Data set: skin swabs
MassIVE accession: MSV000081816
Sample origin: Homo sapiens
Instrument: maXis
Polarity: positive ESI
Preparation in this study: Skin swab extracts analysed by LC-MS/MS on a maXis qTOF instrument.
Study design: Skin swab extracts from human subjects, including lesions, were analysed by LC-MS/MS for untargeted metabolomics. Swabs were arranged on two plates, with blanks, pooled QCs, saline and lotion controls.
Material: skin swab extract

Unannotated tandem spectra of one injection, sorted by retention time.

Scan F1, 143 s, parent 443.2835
mass = 439.9566 425.1916 423.2264 402.8627 400.2376 400.1152 399.2372 398.2368 384.2086 380.2252 380.1904 370.2422 364.7968 349.2186 346.1952 292.1718 283.0821 274.8246 249.1466 249.0674 248.1447 241.0830 232.1113 223.8943 206.1012 204.1219 176.1301 171.0290 170.0486 160.0970 144.0635 117.0751 116.0694
RelativeIntensity = 8 3 6 2 6 3 19 100 3 2 3 10 3 3 5 10 5 3 3 3 21 4 4 4 4 20 3 3 4 8 6 3 8

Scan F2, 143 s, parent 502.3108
mass = 499.7759 498.6091 486.2428 483.1703 481.1731 481.1449 465.1870 458.2568 441.1894 404.2400 358.9536 330.8365 328.7095 318.1691 308.2096 296.1602 288.0954 273.1682 273.1380 249.0941 245.1508 243.1321 230.9889 217.1189 206.1502 182.0813 169.1328 159.1127 140.9942 123.0791 79.0540
RelativeIntensity = 87 21 25 78 46 41 72 32 21 100 23 61 99 57 78 25 59 52 65 63 68 80 81 77 73 68 23 92 23 51 78

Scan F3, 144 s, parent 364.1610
mass = 364.1659 346.1606 330.7576 327.1879 326.1683 306.1575 305.1714 305.0573 276.1284 260.1130 257.1370 245.2529 227.0781 186.1640 86.0942
RelativeIntensity = 78 69 12 39 75 18 53 67 59 63 47 20 59 21 100

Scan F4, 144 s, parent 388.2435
mass = 386.7354 373.2308 372.2292 371.2278 327.2027 221.1355 177.1091 134.0901 133.0855 89.0630
RelativeIntensity = 5 6 25 100 3 2 10 2 13 3

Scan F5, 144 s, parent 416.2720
mass = 414.1780 410.2021 401.2314 400.2403 399.3546 399.2396 399.1922 398.2401 392.0580 381.2411 380.2340 372.2350 371.2310 370.2329 369.2370 361.1160 353.2401 337.1969 323.1082 292.1699 287.0246 283.1734 265.1634 248.1543 217.0804 204.1561 204.1222 191.0962 183.1167 177.1069 176.1255 160.0961 133.1107 133.0759 116.0719 103.0413
RelativeIntensity = 9 6 13 7 6 4 9 42 4 4 10 11 100 5 4 4 4 5 6 7 4 8 4 4 4 4 21 5 7 11 4 5 6 5 13 6

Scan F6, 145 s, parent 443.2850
mass = 441.2616 441.2286 435.2460 428.2499 426.2313 422.1427 400.2613 399.2379 398.2398 382.1084 380.2200 375.1375 370.2435 324.1727 293.1820 292.1723 281.0873 262.1631 249.1532 248.1474 228.1312 219.2083 206.9962 204.1248 203.9874 160.1052 144.0620
RelativeIntensity = 25 6 28 67 12 15 42 74 100 14 13 18 32 32 3 28 18 20 8 64 29 13 16 22 26 19 58

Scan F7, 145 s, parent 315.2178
mass = 297.1996 253.0650 237.0740 231.0499 213.7529 213.1660 212.2471 212.1633 202.0160 195.1225 167.1153 147.1131 143.0741 133.0874
RelativeIntensity = 15 20 23 22 7 50 35 100 13 24 29 21 16 18

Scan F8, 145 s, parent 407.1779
mass = 391.9910 389.2011 384.9655 383.8259 376.1949 354.0757 349.1746 342.7722 342.2465 327.1745 325.1317 284.1239 269.1271 258.1046 215.1846 178.1133
RelativeIntensity = 19 25 29 41 32 22 100 31 55 40 38 41 38 25 48 52

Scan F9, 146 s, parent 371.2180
mass = 369.3570 327.2149 325.2535 324.2005 323.2384 312.0020 309.1575 283.2811 283.1747 265.1722 265.1486 260.1473 221.1354 219.0273 195.1183 193.0260 184.0788 177.1105 133.0869 129.0668 89.0599
RelativeIntensity = 9 11 13 9 9 9 13 10 19 28 12 14 22 12 15 13 12 47 100 11 37

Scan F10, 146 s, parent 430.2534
mass = 428.2451 428.1786 419.9228 415.2275 414.2584 412.2531 412.2094 411.2268 394.2495 386.2116 385.2510 385.2032 384.1992 355.1784 350.2199 323.0714 309.1611 308.1990 306.1839 296.0957 283.1927 262.1531 228.1190 218.1404 213.1216 182.0558 176.1304 174.1103 173.0903 164.1168 133.0854
RelativeIntensity = 8 11 4 18 9 100 7 14 11 11 11 41 10 11 27 8 19 15 2 8 14 10 46 39 13 13 16 34 5 13 13

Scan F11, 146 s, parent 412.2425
mass = 410.1848 398.2358 394.2372 379.4430 377.1037 377.0784 371.2063 370.2404 368.9266 368.2229 359.1194 350.2190 350.1899 331.2141 306.1910 295.1463 278.9872 263.1668 263.0159 262.1627 228.1271 219.1438 218.1401 204.1510 179.1001 174.1117 148.0614 130.0894 98.9908
RelativeIntensity = 20 43 14 6 9 17 10 14 3 3 19 37 20 18 43 4 7 5 3 73 14 15 100 15 25 40 17 30 17

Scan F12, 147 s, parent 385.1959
mass = 372.2751 371.2307 369.2217 367.1917 366.0772 341.0381 338.2242 330.2048 327.2022 318.2298 315.0795 283.1783 268.8592 265.1800 228.1192 221.1368 203.1348 189.1275 177.1074 133.0814 120.0826 104.0453 103.0718 103.0396
RelativeIntensity = 2 100 5 5 3 4 4 10 6 8 4 5 7 5 5 10 6 7 15 6 5 5 6 14

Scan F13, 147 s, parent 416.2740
mass = 401.4559 400.1893 399.2013 399.1711 398.2925 398.2392 383.2133 373.1394 372.2315 371.2812 371.2266 357.9329 355.0914 353.0808 352.2165 336.2021 327.1988 326.1839 303.1217 291.1732 235.1201 233.0924 228.1290 222.1341 221.1451 177.1108 175.0981 133.0889 126.0601 103.0354
RelativeIntensity = 2 2 3 3 3 22 5 4 26 3 100 2 3 2 3 4 7 5 2 3 3 2 4 4 4 21 2 7 3 9

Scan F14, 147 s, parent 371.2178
mass = 369.2254 332.4015 329.1936 327.2118 312.1887 310.1962 309.1851 296.8176 283.1734 265.1664 262.1013 221.1393 178.1117 177.1100 175.0912 134.1105 134.0906 133.0852 130.0796 89.0599
RelativeIntensity = 10 5 13 3 7 12 9 9 12 24 10 40 10 52 12 12 8 100 4 54

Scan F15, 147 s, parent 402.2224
mass = 402.2276 400.2701 400.1489 396.1913 395.0028 387.6708 387.2085 386.2144 385.2067 385.0775 382.3560 372.6917 367.1914 365.2442 341.1937 339.2056 337.1300 323.1487 304.1688 298.1585 272.8442 272.1965 266.1705 263.1824 254.1564 233.1570 229.1267 208.1262 207.1240 177.1133 133.0912 133.0427 103.0374 94.0648
RelativeIntensity = 35 7 6 7 4 4 9 13 100 2 7 13 12 12 5 11 8 12 6 5 7 8 8 6 11 13 8 10 5 23 15 7 5 5

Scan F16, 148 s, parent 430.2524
mass = 426.6662 415.4658 413.2517 413.2127 412.2561 412.1740 411.2168 395.2674 394.2473 385.2055 372.2232 367.1895 351.2291 350.2124 330.1914 327.1381 314.1833 307.1869 306.1879 263.1796 259.0738 246.1643 234.1293 228.1198 222.1320 219.1407 218.1402 218.1177 203.1381 196.0905 174.8186 174.1137 173.0806 163.1070 147.0736 132.0696
RelativeIntensity = 9 5 19 7 100 5 13 11 30 34 10 8 11 28 10 11 15 21 19 11 9 8 8 21 12 10 58 7 7 14 3 46 8 10 8 13

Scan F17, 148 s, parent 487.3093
mass = 476.7100 452.0446 445.2599 443.2704 442.9170 442.3292 442.2661 442.2226 442.0154 414.2725 414.2463 370.6985 368.2440 358.2180 340.2667 336.1972 326.1724 322.0840 293.1733 292.1744 288.1746 270.1156 250.0724 249.1507 248.1993 248.1482 228.1156 205.1281 204.1227 160.0872 160.0616 117.9275 116.0782
RelativeIntensity = 8 7 7 14 2 6 100 6 4 11 7 10 4 7 9 31 7 10 9 28 3 7 2 7 6 21 8 10 10 7 9 2 10

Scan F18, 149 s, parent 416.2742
mass = 414.2529 399.2280 398.2379 381.2224 373.2311 372.2310 371.2244 364.9518 356.9350 330.1942 327.2024 309.1816 306.1889 283.1723 233.1063 229.1245 221.1501 177.1116 176.1029 166.0806 142.9368 133.0857 89.0588
RelativeIntensity = 3 5 8 2 8 18 100 3 3 2 6 3 4 7 2 2 4 8 3 2 2 11 3

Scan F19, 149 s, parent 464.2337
mass = 462.2925 462.2186 461.0651 445.2624 408.2104 394.2199 393.9934 369.9603 363.0956 319.0606 305.1445 211.1428 198.0774 164.9193
RelativeIntensity = 24 13 31 100 25 17 22 21 19 29 22 38 30 22

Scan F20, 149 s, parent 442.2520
mass = 440.0453 424.2402 421.6535 415.3014 414.2684 410.2105 408.1473 403.0481 401.8390 401.2599 400.2633 399.2280 398.2383 370.2367 336.2064 326.2505 320.1556 306.1586 292.1719 269.1451 258.1274 257.1306 251.2084 248.1508 232.8755 228.1218 226.0998 220.1494 204.1216 192.0336 176.1290 160.0965
RelativeIntensity = 27 28 26 12 29 23 7 11 21 21 16 21 98 28 45 26 25 37 78 31 12 29 14 100 27 31 54 34 87 14 33 93

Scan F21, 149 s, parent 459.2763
mass = 457.2748 445.2627 445.2355 444.2720 443.2721 442.2675 427.2331 424.2593 414.2596 413.2545 412.2573 396.2407 395.2603 380.2275 350.2144 345.0956 337.2064 336.2569 336.1991 307.1917 292.1758 289.0713 278.1628 264.1481 262.1679 259.1150 239.1371 229.1342 220.1494 218.1407 204.1229 165.0981 161.0988 160.0989 156.9525 116.0696
RelativeIntensity = 11 4 4 11 29 100 4 8 7 6 5 4 4 18 4 4 4 4 4 7 10 4 4 4 15 4 5 6 10 9 7 4 3 13 4 6

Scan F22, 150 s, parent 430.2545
mass = 428.2763 424.4703 415.2830 413.2310 412.2510 411.2104 395.2305 387.0998 386.2095 385.2032 368.1946 367.1936 355.1296 344.9784 343.1921 340.2045 339.2145 339.1841 328.1342 306.1915 284.1753 281.0383 279.1456 239.1469 218.1374 204.1574 197.0798 196.0910 192.8452 177.1193 159.9312 147.0698 133.0847 87.0426
RelativeIntensity = 6 5 3 9 37 16 13 3 16 100 4 14 13 8 10 8 14 12 12 17 12 12 7 9 14 13 12 12 13 14 11 12 8 18

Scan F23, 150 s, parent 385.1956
mass = 383.1535 371.2245 367.2623 363.3759 341.1683 340.2035 334.0081 323.1576 291.1250 265.1636 251.1535 247.1628 238.1365 235.1105 223.1069 221.1367 194.0121 191.0892 177.1087 175.0911 172.1042 133.0867 132.0816 121.0562 104.0430 103.0387 89.0616 88.0457 87.0415 86.0598
RelativeIntensity = 36 100 14 8 18 22 23 6 29 25 26 21 21 28 17 13 22 46 59 27 18 57 25 18 28 78 34 15 76 37

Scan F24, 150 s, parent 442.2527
mass = 440.2562 427.2397 426.2451 425.3054 425.2551 424.3036 414.2708 414.0380 400.0845 399.2708 398.2459 398.1827 396.2658 381.2259 380.2243 337.2043 336.1976 335.9703 335.1463 316.1735 311.2067 296.0559 292.2039 292.1695 276.1612 249.1461 248.1477 220.1584 218.0724 216.1138 204.1212 188.0862 176.1382 160.0939 116.0729 114.0871
RelativeIntensity = 11 9 16 8 16 13 25 9 11 13 38 9 10 14 35 9 23 9 10 12 11 9 17 36 9 11 100 16 12 12 57 8 9 32 20 21

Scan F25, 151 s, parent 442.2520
mass = 425.2485 424.2509 417.8406 416.2682 415.2827 414.2710 410.2461 402.8413 399.1923 398.2466 387.2513 382.3217 382.1180 380.2224 373.2258 368.2320 366.2082 353.1790 340.8576 337.2060 336.2000 336.1719 308.2024 303.1076 293.1796 292.1743 266.1840 264.1813 248.1497 220.1471 205.1258 204.1219 176.1293 173.0358 160.0960 135.0903
RelativeIntensity = 9 20 6 10 6 13 6 7 13 12 9 5 9 11 7 13 9 7 8 8 29 10 10 8 17 100 7 19 78 9 10 18 6 9 11 10

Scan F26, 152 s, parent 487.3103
mass = 485.2708 485.1899 485.1570 485.1208 472.2649 470.2578 443.2686 442.2679 424.2576 423.2273 423.1191 414.2737 412.1176 380.2033 374.1376 354.1703 337.2079 337.1824 336.1951 327.2019 322.1887 292.1711 283.1617 278.1815 266.9641 261.1713 257.1263 248.1488 245.1521 204.1244 188.0791 170.0574 164.9164 160.0972 116.0668 111.0836
RelativeIntensity = 7 5 5 5 16 4 13 100 24 5 5 11 5 4 6 6 4 4 11 7 5 20 4 5 5 5 6 57 5 15 10 7 6 16 12 7

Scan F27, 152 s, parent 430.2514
mass = 430.2517 428.1150 416.2531 415.2424 412.2481 411.2233 390.0569 386.1960 385.2046 372.0808 371.2231 318.9216 314.2035 290.0240 243.1375 231.0744 228.1233 226.1114 210.1413 206.1298 195.0630 192.0623 189.1310 177.1172 99.0430 86.0604
RelativeIntensity = 100 16 18 4 53 18 12 3 25 10 15 11 8 12 14 9 41 17 13 19 15 16 13 38 21 17

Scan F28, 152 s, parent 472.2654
mass = 472.2707 457.2916 457.1972 456.7242 456.2615 455.2734 455.2438 455.0783 442.2709 438.2730 435.9638 429.2254 429.1053 394.2350 359.1332 352.2366 350.2785 350.2163 328.1577 328.1239 324.1093 312.2054 282.1058 260.1604 247.1425 228.1209 219.1442 218.1398 189.0729 187.1440 174.1142 174.0692 144.0679 130.0867
RelativeIntensity = 52 6 15 4 100 21 13 12 21 27 18 11 17 29 6 20 21 43 16 25 24 14 15 25 15 16 22 32 20 27 44 25 21 55

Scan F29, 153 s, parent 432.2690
mass = 417.2613 416.2617 415.2532 265.1599 228.1203 221.1375 177.1114 134.0914 133.1073 133.0851 89.0606
RelativeIntensity = 3 20 100 2 7 7 4 2 3 13 7

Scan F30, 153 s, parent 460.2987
mass = 458.4907 453.7716 445.2674 443.2415 442.2610 442.2203 425.2480 423.1126 417.2629 416.2656 415.2533 414.2818 412.2648 407.1368 399.1793 380.2320 372.2365 371.2432 369.2334 327.1968 292.1777 283.0462 274.1323 248.1410 247.1277 240.1589 221.1335 217.0810 215.1385 204.1219 177.1131 159.0637 133.0863 132.1005 99.0413 89.0568
RelativeIntensity = 21 15 9 10 69 9 12 13 11 9 100 13 18 9 9 12 9 10 18 10 11 12 21 15 11 9 12 11 13 16 55 9 55 12 19 11
